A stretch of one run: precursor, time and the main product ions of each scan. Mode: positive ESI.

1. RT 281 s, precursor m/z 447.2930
447.2932:999 230.9117:161 115.9812:156 272.9937:156 245.9166:150 302.9430:140 339.1168:140 427.0937:140 178.0233:138 330.9734:138 193.0070:136 171.0560:129 356.2742:129 203.1822:125 190.9522:120 246.9901:116 238.9709:113 160.0914:109 294.0512:109 238.0805:106 242.9020:106 170.0746:102 260.9279:97 239.0477:86 349.0097:84 272.9083:82 177.9437:79 274.1675:72

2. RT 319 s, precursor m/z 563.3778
563.3771:999 136.0057:120 264.9414:118 410.4364:116 151.0059:110 252.1376:110 447.9753:103 264.8250:93 200.0465:91 288.9638:90 131.0054:88 116.0370:86 377.0024:86 380.9381:85 426.9833:83 230.8909:81 237.1064:81 339.0220:81 486.0514:80 537.0261:80 416.9624:76 430.9153:75 460.0171:75 332.8788:73 448.1225:71 237.0850:70 258.9155:70 355.0075:70

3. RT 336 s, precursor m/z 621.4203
621.4133:999 408.8708:161 140.0694:142 247.9283:136 492.0957:136 455.0246:134 543.9765:134 478.4070:131 149.0165:129 441.0175:129 441.1595:125 382.2503:121 442.8186:116 176.1345:114 290.8828:114 373.9474:114 394.8795:112 442.9609:110 569.0598:108 413.2923:105 619.1650:105 375.0168:103 540.0157:103 377.9521:99 493.9187:95 406.0179:93 467.9984:88 601.0614:88

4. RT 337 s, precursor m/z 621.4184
621.4167:999 390.0080:125 335.9174:120 166.9932:114 354.9471:113 230.2446:104 488.7806:100 323.9050:98 368.8024:97 513.9681:97 120.0214:93 131.0007:93 479.9736:93 359.9647:91 207.0714:90 235.0170:90 157.0076:88 409.7999:86 443.9153:86 469.0784:86 471.0179:86 313.8943:83 270.0390:81 370.7520:81 279.0441:79 387.2100:79 422.8522:79 526.4958:77

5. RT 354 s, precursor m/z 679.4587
679.4639:999 412.8529:145 279.9355:126 565.0063:119 241.0812:115 525.9773:113 131.0022:109 560.2842:106 167.0245:104 314.0184:104 356.9996:104 352.9733:100 584.8275:100 333.1550:98 143.9357:96 548.1586:96 366.9617:91 535.1443:91 158.0210:87 495.9719:87 444.8425:85 474.8191:85 640.9868:85 395.2005:82 453.9069:80 396.8304:78 438.3924:72 673.6076:67

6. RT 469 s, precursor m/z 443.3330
443.3322:999 147.0041:135 174.1795:124 82.9418:115 184.9401:115 152.1166:102 135.0034:99 423.0112:97 314.9021:84 316.9409:80 348.9462:77 388.1842:71

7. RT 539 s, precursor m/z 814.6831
184.0741:999 289.0408:99 186.0203:95 347.7848:91 185.0787:85 274.0993:82 653.0795:74 86.0998:73 474.4058:73 814.6752:73 343.7703:71 511.1725:71 447.7385:70 749.5574:68 343.1256:65 364.2956:65 424.7422:65 606.5265:65 795.6746:65 133.0930:62 810.4566:62 234.1823:61 292.1041:61 626.5961:61 671.6200:61 314.7820:59 395.3926:59 474.2369:58

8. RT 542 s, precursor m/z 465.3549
465.3532:999 353.2301:202 354.2380:118 135.0012:107 379.0892:104 381.0696:103 193.1258:101 241.1763:95 414.9388:92 214.2527:90 304.8595:90 184.8836:88 176.0712:85 133.0863:80 463.3440:77 286.0311:76 157.0876:69 463.2798:66 223.9299:62 399.8010:57 142.9734:55 463.3954:41

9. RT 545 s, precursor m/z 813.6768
184.0728:999 170.9804:128 208.0219:110 89.1102:104 811.6194:89 759.1508:83 271.1146:80 184.8888:78 186.0746:77 540.8831:74 671.6208:74 260.0389:72 587.0342:71 543.1046:66 736.6281:66 635.0193:65 373.1977:63 608.6436:63 185.0692:62 379.2475:62 180.8243:60 633.8526:60 336.2524:59 677.8374:59 756.1140:59 811.4363:57 248.2568:54 474.3886:53

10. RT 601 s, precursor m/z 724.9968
200.1252:999 87.0463:953 261.1704:868 203.1291:730 686.4357:579 258.1612:473 316.1528:473 319.2177:460 374.2438:440 725.0023:440 140.0624:427 55.0133:421 235.1544:421 392.3006:414 548.6467:414 117.0942:408 287.1823:408 98.0699:401 206.8971:401 229.1380:394 345.7349:394 227.0885:388 233.1801:388 467.8226:381 175.1309:375 382.7950:375 221.1425:368 387.7935:368

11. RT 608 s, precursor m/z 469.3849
469.3846:999 198.9639:287 184.8894:207 186.0420:190 286.8145:164 466.9747:164 258.8860:152 185.8875:135 389.1756:132 115.0730:130 184.1758:128 230.9748:111 458.2311:108 467.2927:108 227.1987:104 187.8931:99 312.0967:99 185.0157:96 293.0902:96 360.0659:96 399.2044:96 383.2569:91 438.1243:89 156.9526:87 372.3608:84 151.0030:77 356.0523:77 467.2583:77

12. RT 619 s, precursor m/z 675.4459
675.4455:999 342.7676:402 176.0535:265 157.1183:262 371.2495:254 206.1426:247 190.9054:243 302.7076:236 177.1119:225 203.1254:225 204.1324:225 235.1590:225 222.9551:214 492.9954:214 80.9462:210 307.0325:210 87.0395:206 215.1672:203 226.9563:203 323.9263:203 386.7953:199 672.4349:199 673.4736:199 240.9724:195 107.9636:192 136.0680:192 525.9890:192 592.6398:192

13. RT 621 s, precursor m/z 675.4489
675.4427:999 226.9534:347 157.1205:277 216.9243:219 229.1426:193 369.8796:172 672.4506:172 649.4125:164 242.2759:162 177.1172:159 372.2538:154 157.0823:151 509.8122:151 206.1416:146 378.2457:146 193.0345:143 473.8998:143 672.1876:143 155.0088:141 303.9887:141 324.9110:141 255.1544:138 340.9164:138 285.8127:136 318.8444:136 400.7235:136 429.2826:136 330.2142:133

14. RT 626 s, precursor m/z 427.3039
427.3011:999 90.9748:165 158.9691:163 214.8001:149 385.2683:135 184.9214:123 263.1258:121 184.8966:120 163.0008:114 425.2850:114 134.9989:112 324.3345:110 242.8594:108 245.8418:108 424.4194:102 425.3612:98 371.1502:96 252.8749:94 178.9028:90 281.2268:86 343.2182:86 369.1729:86 329.2398:84 157.0774:82 239.1615:82 318.9795:80 253.8764:78 387.2648:76

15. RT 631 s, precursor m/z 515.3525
515.3488:999 162.0489:200 513.4068:116 161.1593:104 176.0687:96 85.1028:94 469.2957:94 244.9942:93 280.8763:91 364.7926:91 165.9234:88 173.0321:88 219.1008:88 190.8749:83 208.8828:81 470.3355:81 205.9197:80 90.9739:78 176.0312:78 472.0054:78 347.1805:75 381.2784:75 512.4855:75 184.8940:73 446.3301:71 308.8357:65 435.0296:65 175.9600:63

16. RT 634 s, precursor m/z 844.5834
844.5804:999 117.0922:402 186.1230:358 175.1306:337 215.1441:301 203.1296:257 273.1813:210 291.2158:179 542.2537:176 244.1638:174 505.9781:171 487.3101:161 233.1836:158 508.1178:156 156.9879:145 430.9112:145 320.8750:143 369.8917:143 283.1139:140 563.8890:140 506.1659:138 566.1998:138 169.1971:135 842.5822:132 255.1516:130 398.7806:130 488.3287:130 727.9581:130

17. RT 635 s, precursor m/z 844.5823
844.5778:999 186.1220:634 117.0895:370 244.1660:334 261.1725:224 200.1140:185 215.1443:173 175.1295:168 842.5566:166 470.8073:161 115.0776:156 186.1533:156 302.2053:156 359.2377:154 671.6066:154 429.3116:149 233.1744:146 718.7782:146 753.0797:146 326.8711:144 678.4604:144 487.3365:141 624.5893:141 681.0830:141 145.0754:139 369.7504:139 293.2239:136 304.8807:134

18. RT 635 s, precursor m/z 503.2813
503.2802:999 457.2703:249 184.8873:182 458.2826:177 354.3001:160 501.3542:140 400.2368:137 366.8852:125 135.0083:123 218.1053:123 330.2691:120 296.9118:118 134.0192:114 379.0279:114 132.9856:108 411.2747:108 80.9482:106 186.0100:106 184.9866:97 252.8799:95 298.0261:95 322.9152:95 375.1791:95 176.0643:93 183.0692:91 463.2805:89 457.3606:85 220.9417:84

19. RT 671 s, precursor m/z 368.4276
368.4276:999 184.1746:184 349.3335:135 183.1991:128 324.3270:104 324.3790:104 285.1757:99 103.1122:97 175.0343:87 176.0674:84 230.1371:81 200.8634:66 325.3246:61 184.8953:58 333.7765:58

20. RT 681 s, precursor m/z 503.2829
503.2777:999 175.0344:235 176.0668:205 457.2759:157 429.2906:141 342.1989:137 162.0532:135 399.2345:135 290.1205:126 184.8882:124 252.8715:124 364.9834:124 298.0361:118 172.0351:115 176.1056:113 199.1897:113 160.9630:111 159.0068:102 216.9264:102 261.1914:102 199.1280:100 200.0688:98 298.9841:96 369.2723:96 445.1981:96 501.3271:94 132.9878:91 134.0214:89

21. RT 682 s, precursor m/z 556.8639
226.9505:999 216.9225:629 554.3568:363 158.9641:345 530.8384:284 255.1641:277 203.1313:237 171.0119:230 513.3917:226 214.9866:223 218.9142:223 206.1342:219 262.9776:219 177.0673:216 184.8837:216 296.9937:216 294.9144:212 553.3477:212 554.4495:208 274.8659:205 230.9843:201 298.0258:201 300.9810:201 494.9930:201 91.9818:190 90.9741:187 356.2031:187 485.5340:187

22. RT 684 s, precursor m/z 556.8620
515.3121:999 90.9750:980 226.9490:749 242.8479:596 217.9259:461 286.0310:435 289.1426:429 184.8877:416 352.7948:416 163.8891:403 228.9494:359 553.3403:359 158.9641:352 202.9895:346 553.6349:346 375.0668:340 214.0432:333 254.9767:333 371.1578:333 230.9842:327 218.9160:320 271.1247:320 284.8168:314 160.0311:301 200.9526:288 216.9185:282 323.1577:282 287.1247:275

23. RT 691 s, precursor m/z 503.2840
503.2808:999 457.2754:362 458.2834:234 317.1222:197 242.9426:170 161.0262:162 459.2969:162 159.9835:153 162.9998:150 230.9870:145 312.8742:145 185.9016:140 227.0287:138 459.3651:135 90.9761:133 134.0192:133 500.5286:133 399.2355:130 242.8418:128 301.2055:125 226.9418:121 298.9739:121 326.1777:118 357.0256:118 465.2336:118 176.0647:113 269.0081:113 303.1269:113

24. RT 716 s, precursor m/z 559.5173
559.5142:999 226.9494:394 158.9626:225 216.9246:177 218.9198:174 162.0489:96 228.9488:95 294.9375:95 356.8853:95 352.8969:93 427.2776:92 205.0420:91 252.9676:91 425.8656:88 438.0948:88 421.8953:85 421.0341:80 537.7017:79 145.0797:77 300.8106:77 355.0775:77 516.3132:76 426.1771:75 490.2662:75 227.9513:72 322.9712:72 254.9856:70 326.8698:70

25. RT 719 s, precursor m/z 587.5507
587.5465:999 459.3228:183 226.9479:171 184.8893:168 216.9219:154 319.0461:152 242.8467:108 573.4178:103 199.1255:100 459.2887:100 162.0460:98 359.9013:98 135.0004:96 190.0499:93 314.8925:89 585.3033:86 173.1270:82 244.9454:82 348.9436:82 429.2831:80 90.9761:79 324.9297:77 399.3051:77 177.0859:75 320.8682:75 487.3543:75 198.9937:73 232.9922:73

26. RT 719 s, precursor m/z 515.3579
515.3575:999 176.0664:293 175.0356:218 312.0452:176 90.9737:162 513.4316:160 158.9634:135 226.9479:133 184.8837:127 325.8295:125 107.9020:123 148.9294:115 512.4066:115 461.3402:113 175.9608:111 287.9310:109 507.7194:109 252.8801:107 310.8453:107 513.5682:107 449.1925:105 322.8618:103 455.2503:103 177.0489:99 362.6823:99 273.2604:97 289.9619:97 411.3072:93

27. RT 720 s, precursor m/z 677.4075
677.4131:999 176.0671:258 134.0145:231 236.1644:219 254.9800:207 359.9536:204 226.9553:195 269.9990:192 286.9801:189 201.9516:186 254.2790:180 121.0626:177 270.7584:177 297.9812:177 412.8602:165 482.5294:165 272.9742:162 484.5359:162 647.3883:162 206.8856:159 532.5298:159 244.1679:156 129.0694:153 176.0871:153 369.0890:153 272.0782:150 369.7691:147 474.0128:147

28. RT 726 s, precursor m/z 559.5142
559.5172:999 515.3147:302 158.9639:198 557.4242:136 170.9656:132 90.9769:108 287.9769:101 90.9928:100 519.0269:100 270.9506:98 128.9471:94 172.9797:94 230.9897:89 303.1118:87 162.0691:86 162.9979:86 281.2861:86 536.7662:84 218.9146:83 190.9764:80 149.9981:78 457.2695:78 200.9549:75 557.5979:75 146.9099:73 288.9426:73 497.0991:73 80.9514:72

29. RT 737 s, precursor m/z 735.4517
226.9520:999 735.4572:759 158.9650:422 362.9264:286 258.1581:159 252.8926:155 653.9760:146 269.9905:144 334.8331:134 392.8837:134 655.5834:134 198.9963:129 532.0167:129 216.9267:127 206.8963:125 698.9573:119 312.0415:117 393.9484:117 648.3857:117 689.4456:117 692.9578:117 346.9707:115 369.1963:112 207.9763:108 532.4937:108 693.0938:108 431.1259:106 338.0784:104

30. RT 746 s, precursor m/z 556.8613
226.9526:999 216.9211:897 352.9040:313 158.9598:271 284.9178:262 218.9193:253 200.9481:235 186.8593:223 232.9765:217 217.1958:211 555.3563:208 358.1115:193 495.0548:193 261.1656:190 286.0344:184 401.7312:178 90.9760:175 234.9378:175 145.0848:171 344.9994:171 201.8893:150 553.8550:147 327.1942:144 486.0114:144 554.3534:138 554.4072:138 80.9498:132 298.9736:132

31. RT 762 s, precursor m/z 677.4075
677.4067:999 675.4495:288 200.9553:201 181.9491:171 483.5300:171 202.9868:164 203.9964:157 403.0313:157 149.9791:149 270.9743:144 600.5793:142 675.5891:142 308.0089:137 507.2843:137 675.5359:137 218.9220:132 222.9791:132 274.8792:132 565.5941:127 226.9506:122 310.8274:122 675.4885:119 352.8905:117 456.1790:117 300.9742:114 337.8077:114 355.9518:112 408.0394:112

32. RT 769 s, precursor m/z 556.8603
216.9208:999 226.9502:913 218.9215:632 553.3699:402 162.0522:269 285.0341:258 352.8100:258 490.1630:250 90.9762:238 353.9077:238 178.9852:219 298.0301:219 322.9692:219 187.9947:215 200.9532:211 294.9390:211 228.9530:207 419.9275:207 554.3451:207 258.0434:203 465.8690:199 356.1026:191 428.8921:191 532.7421:191 553.4635:187 554.8575:187 519.2470:183 423.0047:180

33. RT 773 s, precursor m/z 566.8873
226.9497:999 158.9641:436 159.9647:240 90.9791:186 311.3121:175 106.9516:139 310.3167:135 253.1667:124 564.3022:124 273.9858:120 248.9522:118 162.0498:116 234.9798:116 134.0210:108 188.0318:106 199.1273:106 226.0553:106 564.4911:106 146.9051:102 282.2770:100 283.2851:100 298.0287:98 361.2245:96 230.0389:94 413.0326:92 176.0643:90 238.8904:90 242.8456:90

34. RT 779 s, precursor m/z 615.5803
615.5844:999 176.0666:202 415.9533:183 140.9747:156 109.0471:154 226.9511:147 158.9613:144 589.8823:142 191.0024:137 216.9198:137 163.0510:135 279.0020:135 391.2079:135 343.1827:133 612.9066:133 216.9506:131 613.4230:128 252.9691:126 393.1802:126 613.3280:126 344.8677:124 433.9921:121 90.9748:119 146.9109:119 279.9226:119 611.7822:119 87.0028:117 175.9954:117

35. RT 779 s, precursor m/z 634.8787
226.9522:999 158.9637:310 254.9523:262 294.9524:183 284.2698:159 597.4042:154 430.9453:151 135.0063:149 176.0625:149 281.8517:146 291.2501:146 298.0312:146 379.9233:144 401.0158:144 620.6126:142 90.9744:139 226.8795:139 162.0556:137 310.3099:137 65.9578:132 216.9213:132 172.9625:130 175.9505:127 184.8816:127 331.1953:127 632.4169:127 261.1730:125 160.0342:122

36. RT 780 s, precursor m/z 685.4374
685.4411:999 226.9584:351 216.9280:203 162.0527:148 352.9013:144 176.0712:136 617.3840:134 283.8414:127 106.9669:125 352.7989:125 320.8670:123 458.8474:123 683.4455:123 175.0344:121 285.0081:121 667.4583:121 475.2885:117 683.6526:117 158.9653:115 360.2345:111 683.9370:111 432.9250:109 414.8439:107 475.9735:104 482.1520:102 184.8846:100 666.5598:96 197.1115:94

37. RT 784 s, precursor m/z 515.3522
515.3564:999 176.0643:419 513.4067:273 469.3060:165 400.1473:161 175.9540:134 184.8929:126 175.0334:124 487.3846:120 308.2952:118 124.8874:112 427.3079:112 177.0514:108 255.0754:108 174.0146:106 471.7997:104 276.9464:102 189.0507:100 426.7944:100 232.9798:98 346.7817:98 111.0844:96 382.8066:96 242.9364:94 185.8852:92 128.9566:90 252.8762:87 346.8706:87

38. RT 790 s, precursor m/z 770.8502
226.9518:999 362.9280:343 158.9659:151 430.9152:107 294.9401:106 298.9774:89 164.0039:80 110.0706:67 200.9501:66 335.9362:66 431.8401:66 452.9243:65 320.8608:63 436.7784:62 184.0726:60 328.8940:59 502.0195:58 270.9810:57 388.8513:57 312.0379:56 402.0106:54 439.8685:54 162.9059:53 480.8893:53 524.8466:53 51.0687:52 291.2392:52 431.9283:52

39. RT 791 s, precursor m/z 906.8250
226.9515:999 362.9302:581 430.9153:557 566.8858:262 498.9044:210 158.9609:174 573.8506:142 904.7272:137 197.9239:133 135.0014:131 634.8263:120 863.9393:120 420.8836:118 130.9281:116 671.1841:114 893.7048:114 366.9118:111 541.7308:109 455.1440:107 770.8530:103 343.7750:101 436.8532:101 770.7812:101 226.8639:99 320.8572:99 354.2214:99 315.3087:97 488.8697:97

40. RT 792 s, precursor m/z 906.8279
430.9141:999 226.9516:805 362.9277:728 498.8993:379 363.9356:196 216.9239:177 702.8676:161 431.9314:153 634.8862:142 566.9024:134 431.7497:132 158.9665:126 227.9482:120 635.8964:113 146.9829:108 499.9219:108 90.9724:107 285.0206:105 228.9559:104 903.1200:100 298.0298:99 64.0790:97 364.9271:94 660.7961:94 174.9418:92 618.8350:91 242.2799:89 624.7809:89

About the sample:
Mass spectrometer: maXis
Study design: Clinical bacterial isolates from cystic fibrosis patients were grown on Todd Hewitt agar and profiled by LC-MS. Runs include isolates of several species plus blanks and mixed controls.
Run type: blank
Dataset: CF Strains Todd Hewitt Agar
Keywords: Cystic fibrosis, bacterial isolates
Repository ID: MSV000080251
